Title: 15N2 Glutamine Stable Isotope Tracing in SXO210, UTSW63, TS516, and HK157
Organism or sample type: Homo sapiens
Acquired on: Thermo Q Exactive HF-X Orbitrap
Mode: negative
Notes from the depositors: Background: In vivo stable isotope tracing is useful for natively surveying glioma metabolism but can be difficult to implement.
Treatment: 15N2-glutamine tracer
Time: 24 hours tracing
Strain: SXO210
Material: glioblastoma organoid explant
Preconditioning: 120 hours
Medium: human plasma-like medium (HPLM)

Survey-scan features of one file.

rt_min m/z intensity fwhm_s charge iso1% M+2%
8.44 94.981 3.2e6 7 - - -
8.44 165.015 2.1e6 24 - - -
8.44 272.089 2.1e6 10 1 11 -
8.44 344.033 1.3e6 11 - - -
8.46 146.046 8.7e7 5 1 0 1
8.49 146.046 1.3e8 8 1 0 1
8.49 147.043 1.3e7 8 1 4 -
8.49 119.035 9.2e6 9 - - -
8.49 102.056 8.6e6 8 1 3 -
8.49 128.035 8.5e6 8 1 4 -
8.49 147.049 6.2e6 8 1 2 -
8.49 168.028 2.3e6 8 1 4 -
8.49 315.081 2.0e6 8 1 13 -
8.49 88.040 1.9e6 9 - - -
8.51 152.002 3.5e6 9 1 4 6
8.55 202.072 2.5e6 8 1 9 -
8.55 164.979 1.7e6 11 - - -
8.57 160.062 1.4e7 8 1 6 -
8.63 165.019 2.3e8 8 - - -
8.63 132.030 5.8e6 7 1 3 -
8.68 121.030 6.8e7 9 - - -
8.68 165.058 2.6e6 7 - - -
8.70 329.031 4.1e6 13 1 11 -
8.70 101.061 3.1e6 8 - - -
8.74 94.981 3.4e6 14 - - -
8.78 188.057 3.1e6 9 1 6 -
8.80 164.980 3.3e6 3 1 10 -
8.80 165.015 2.6e6 27 - - -
8.84 165.015 2.2e6 31 - - -
8.86 121.030 8.4e7 13 1 6 -
8.86 94.981 3.2e6 5 - - -
8.87 165.019 3.4e8 17 1 0 1
8.87 166.023 3.1e7 67 1 3 -
8.87 140.012 8.8e6 13 - - -
8.87 101.061 2.8e6 10 - - -
8.87 78.959 2.2e6 8 - - -
8.91 275.125 8.0e6 8 1 10 -
8.91 87.009 1.4e6 13 - - -
8.91 93.035 1.3e6 81 - - -
8.93 121.030 7.9e7 10 1 7 -
8.93 179.056 4.2e7 10 1 5 1
8.93 239.077 2.7e7 9 1 9 2
8.93 215.033 3.9e6 10 1 7 32
8.93 367.106 3.6e6 7 1 11 -
8.93 283.030 3.0e6 10 1 7 -
8.93 78.959 2.1e6 6 - - -
8.93 361.008 2.0e6 9 1 9 8
8.95 343.995 2.7e6 11 1 11 -
8.97 171.006 3.5e6 9 - - -
8.97 164.981 2.7e6 7 - - -
8.99 141.017 3.0e6 31 - - -
9.01 174.041 1.3e6 8 - - -
9.05 161.046 4.3e6 5 1 6 -
9.08 121.030 6.3e7 13 1 6 -
9.10 333.060 1.3e6 9 1 12 -
9.16 96.970 9.4e6 7 - - -
9.16 194.013 7.5e6 8 1 5 4
9.16 130.051 2.4e6 8 - - -
9.18 348.001 7.0e6 10 1 10 2
9.18 122.033 2.6e6 6 - - -
9.20 96.970 1.2e7 13 - - -
9.20 168.991 1.0e7 9 1 3 -
9.20 78.959 5.3e6 7 - - -
9.20 338.989 3.2e6 7 1 8 -
9.20 246.968 2.4e6 9 1 3 3
9.20 335.018 2.3e6 8 1 12 -
9.20 324.946 1.5e6 10 1 9 7
9.22 78.959 5.3e6 10 - - -
9.26 164.980 2.2e6 13 - - -
9.26 165.058 1.6e6 7 - - -
9.30 117.019 2.2e6 9 1 4 -
9.30 147.030 1.4e6 8 - - -
9.31 119.035 1.0e7 5 - - -
9.33 155.002 6.0e6 7 - - -
9.33 96.970 5.2e6 6 - - -
9.33 229.012 1.9e6 12 1 8 -
9.33 165.015 1.6e6 41 - - -
9.39 121.030 4.1e7 18 - - -
9.39 164.979 1.9e6 7 - - -
9.43 94.981 3.1e6 26 - - -
9.45 119.035 9.5e6 5 - - -
9.45 259.023 8.0e6 15 - - -
9.49 96.970 6.6e6 7 - - -
9.51 165.059 1.9e6 40 - - -
9.53 121.030 3.9e7 18 - - -
9.54 78.959 2.6e6 15 - - -
9.56 103.004 3.7e6 6 1 2 -
9.56 289.033 1.7e6 10 1 8 -
9.58 103.004 3.2e6 9 1 3 -
9.60 101.061 3.3e6 6 - - -
9.60 172.958 2.2e6 5 - - -
9.62 164.979 1.5e6 10 - - -
9.72 133.014 3.6e7 10 1 3 1
9.74 115.004 3.3e6 10 1 3 -
9.76 141.017 2.9e6 14 - - -
9.78 94.981 3.0e6 6 - - -
9.79 121.030 3.4e7 8 - - -
9.79 164.980 1.6e6 21 - - -
9.79 210.008 1.3e6 12 1 6 4
9.85 166.023 1.1e7 7 - - -
9.87 259.023 1.2e7 9 1 6 2
9.89 141.017 2.8e6 8 - - -
9.89 165.058 1.6e6 13 - - -
9.89 164.981 1.4e6 17 - - -
9.91 96.970 3.0e6 8 - - -
9.99 141.017 2.9e6 6 - - -
10.02 172.958 2.8e6 10 - - -
10.02 164.980 1.5e6 7 - - -
10.04 121.030 3.5e7 13 - - -
10.06 141.017 3.2e6 5 - - -
10.08 121.030 3.4e7 6 - - -
10.08 133.014 1.7e6 13 - - -
10.08 164.981 1.5e6 9 - - -
10.12 96.970 2.3e6 12 - - -
10.14 94.981 3.3e6 5 - - -
10.14 172.958 3.1e6 12 - - -
10.16 165.019 1.4e8 12 - - -
10.16 141.017 3.2e6 6 - - -
10.16 101.061 3.1e6 8 - - -
10.18 96.970 2.2e6 7 - - -
10.20 121.030 3.2e7 5 - - -
10.20 164.981 1.2e6 6 - - -
10.26 101.061 2.9e6 9 - - -
10.26 611.146 1.4e6 12 1 17 9
10.26 164.980 1.4e6 12 - - -
10.31 94.981 2.6e6 7 - - -
10.33 165.019 1.3e8 6 - - -
10.33 119.035 1.0e7 7 - - -
10.37 141.017 3.3e6 15 - - -
10.37 96.970 1.6e6 13 - - -
10.39 121.030 3.2e7 12 1 6 -
10.41 164.980 1.5e6 20 - - -
10.43 94.981 3.1e6 16 - - -
10.45 165.058 1.5e6 6 - - -
10.47 172.958 3.3e6 15 - - -
10.49 141.017 3.3e6 6 - - -
10.49 101.061 3.0e6 14 - - -
10.56 119.035 9.2e6 6 - - -
10.56 96.960 5.2e6 3 - - -
10.56 165.016 1.6e6 28 - - -
10.58 96.960 1.1e7 5 - - -
10.58 88.988 1.6e6 12 - - -
10.60 168.981 1.3e6 18 - - -
10.64 194.928 2.8e6 5 - - -
10.64 252.915 2.1e6 7 - - -
10.64 98.956 1.4e6 7 - - -
10.64 270.926 1.3e6 7 - - -
10.66 96.960 3.7e7 6 - - -
10.70 94.981 3.2e6 16 - - -
10.70 138.971 2.8e6 8 - - -
10.72 121.030 2.6e7 6 - - -
10.72 289.068 1.3e6 7 1 11 -
10.76 96.970 1.7e6 42 - - -
10.77 141.017 3.1e6 6 - - -
10.81 172.958 3.2e6 8 - - -
10.87 172.958 3.1e6 7 - - -
10.91 141.017 3.6e6 13 - - -
10.93 164.980 1.4e6 14 - - -
10.99 121.030 3.0e7 5 - - -
10.99 165.059 1.4e6 6 - - -
11.04 119.035 9.6e6 5 - - -
11.10 165.019 1.2e8 24 - - -
11.10 121.030 3.1e7 12 - - -
11.10 94.981 3.0e6 12 - - -
11.14 119.035 1.1e7 10 - - -
11.14 172.958 3.6e6 15 - - -
11.16 154.966 1.7e6 7 - - -
11.22 94.981 2.9e6 8 - - -
11.26 121.030 3.0e7 10 - - -
11.26 119.035 1.1e7 12 - - -
11.26 164.979 1.4e6 14 - - -
11.27 141.017 3.5e6 6 - - -
11.27 172.958 2.8e6 10 - - -
11.29 94.981 2.7e6 5 1 2 -
11.29 164.980 1.4e6 8 - - -
11.35 121.030 3.0e7 13 - - -
11.37 240.871 2.1e6 10 - - -
11.37 237.871 1.3e6 12 1 4 61
11.37 238.870 1.3e6 12 - - -
11.39 119.035 9.5e6 5 - - -
11.39 96.970 1.6e6 21 - - -
11.49 119.035 1.0e7 6 - - -
11.49 101.061 2.8e6 9 - - -
11.49 172.958 2.8e6 6 - - -
11.51 141.017 3.4e6 12 - - -
11.58 165.019 1.2e8 77 - - -
11.58 121.030 3.1e7 9 - - -
11.58 116.929 5.1e6 6 - - -
11.64 101.061 2.8e6 5 - - -
11.66 116.929 7.8e6 5 - - -
11.68 119.035 1.0e7 18 - - -
11.68 94.981 2.7e6 14 - - -
11.76 116.929 1.2e7 13 - - -
11.76 141.017 3.5e6 17 - - -
11.85 121.030 2.7e7 8 - - -
11.85 101.061 2.8e6 14 - - -
11.87 119.035 1.1e7 8 - - -
11.87 272.883 4.9e6 20 - - -
11.87 141.017 3.4e6 9 - - -
11.91 116.929 1.2e7 8 - - -
11.93 121.030 2.6e7 7 - - -
11.93 94.981 2.6e6 5 1 2 -
11.97 121.030 2.4e7 3 - - -
11.97 117.929 1.3e6 6 - - -
11.99 119.035 1.1e7 10 - - -
12.04 141.017 3.3e6 14 - - -
12.08 164.980 1.3e6 23 - - -
12.10 119.035 1.0e7 5 - - -
12.12 116.929 1.5e7 15 - - -
12.16 121.030 2.7e7 15 - - -
12.22 273.883 1.4e6 59 - - -
12.24 101.061 2.9e6 21 - - -
12.24 94.981 2.7e6 22 - - -
12.26 194.906 2.8e7 38 1 1 1
12.26 116.929 2.1e7 12 - - -
12.26 195.906 4.3e6 37 1 8 1
12.26 134.895 2.3e6 12 - - -
12.26 117.929 2.2e6 12 - - -
12.26 172.958 1.8e6 14 - - -
12.28 192.911 1.4e6 46 - - -
12.29 264.945 3.6e6 32 - - -
12.29 141.017 3.1e6 10 - - -
12.29 134.895 1.7e6 9 - - -
12.31 119.035 1.1e7 13 - - -
12.33 272.883 7.0e6 42 - - -
12.35 121.030 2.5e7 7 - - -
12.37 117.929 1.9e6 17 1 8 -
12.41 121.030 2.7e7 8 - - -
12.49 141.017 3.3e6 14 - - -
12.49 94.981 2.4e6 25 - - -
12.54 116.929 1.2e7 17 - - -
12.54 172.958 2.1e6 10 - - -
12.58 121.030 2.7e7 10 - - -
12.64 101.061 2.9e6 8 - - -
12.74 141.017 3.3e6 13 - - -
12.77 116.929 5.8e6 6 - - -
12.77 172.958 2.6e6 17 - - -
12.79 101.061 2.7e6 9 - - -
12.81 121.030 2.4e7 8 - - -
12.83 141.017 3.1e6 6 - - -
12.83 179.014 1.7e6 9 - - -
12.85 172.958 2.5e6 5 - - -
12.85 255.233 2.2e6 434 1 16 -
12.85 283.264 1.3e6 434 - - -
12.87 94.981 2.5e6 15 - - -
12.89 141.017 3.2e6 6 - - -
12.89 101.061 2.7e6 18 - - -
12.95 94.981 1.9e6 7 - - -
12.99 320.063 9.9e6 9 1 12 2
12.99 302.052 4.0e6 10 1 12 2
12.99 240.052 1.3e6 10 1 10 -
13.00 121.030 3.2e7 13 - - -
13.00 179.014 2.2e6 12 - - -
13.00 165.059 1.4e6 18 1 8 -
13.08 121.030 3.0e7 7 - - -
13.08 165.059 1.3e6 8 - - -
13.16 137.004 1.9e6 7 - - -
13.18 119.035 1.0e7 7 - - -
13.22 116.929 3.2e6 10 - - -
13.22 179.014 2.6e6 24 - - -
13.24 101.061 2.9e6 18 - - -
13.24 172.958 2.4e6 17 - - -
13.25 141.017 3.5e6 30 - - -
13.31 165.019 1.3e8 51 - - -
13.31 121.030 3.2e7 15 - - -
13.31 194.906 5.6e6 40 - - -
13.31 94.981 2.1e6 14 1 2 -
13.35 116.929 2.7e6 8 - - -
13.37 121.030 2.3e7 7 - - -
13.41 172.958 2.6e6 13 - - -
13.45 119.035 1.1e7 21 - - -
13.49 155.002 5.0e6 5 - - -
13.49 94.981 2.2e6 9 - - -
13.50 141.017 3.5e6 6 - - -
13.52 164.980 1.3e6 8 - - -
13.56 101.061 2.6e6 27 - - -
13.58 94.981 2.2e6 7 - - -
13.60 119.035 9.7e6 6 - - -
13.62 172.958 2.2e6 7 - - -
13.66 119.035 1.0e7 6 - - -
13.66 137.004 2.2e6 14 - - -
13.74 172.958 2.4e6 13 - - -
13.74 156.991 1.4e6 42 - - -
13.75 165.019 1.2e8 33 - - -
13.75 121.030 2.8e7 9 - - -
13.83 164.980 1.4e6 12 - - -
13.85 121.030 2.4e7 6 - - -
13.87 137.004 2.4e6 13 - - -
13.89 194.906 3.7e6 21 - - -
13.91 94.981 2.3e6 17 - - -
13.93 121.030 2.8e7 14 - - -
13.93 179.014 3.2e6 37 - - -
13.95 165.058 1.3e6 12 1 11 -
13.97 119.035 1.0e7 6 - - -
14.01 172.958 2.2e6 17 - - -
14.01 116.929 1.8e6 13 - - -
14.02 119.035 1.1e7 9 - - -
14.08 141.017 3.6e6 38 - - -
14.12 101.061 2.6e6 9 - - -
14.12 94.981 2.1e6 8 - - -
14.18 121.030 2.7e7 16 - - -
14.20 116.929 1.7e6 20 - - -
14.22 137.004 2.7e6 22 - - -
14.22 101.061 2.2e6 5 - - -
14.24 119.035 1.1e7 10 - - -
14.24 194.906 3.2e6 6 - - -
14.27 221.025 2.3e6 90 - - -
14.31 172.958 2.0e6 18 - - -
14.35 94.981 2.0e6 22 - - -
14.37 101.061 2.5e6 17 - - -
14.41 179.014 3.8e6 34 - - -
14.43 137.004 2.8e6 10 - - -
14.47 119.035 1.0e7 12 - - -
14.49 221.025 2.3e6 12 - - -
14.51 194.906 2.8e6 14 - - -
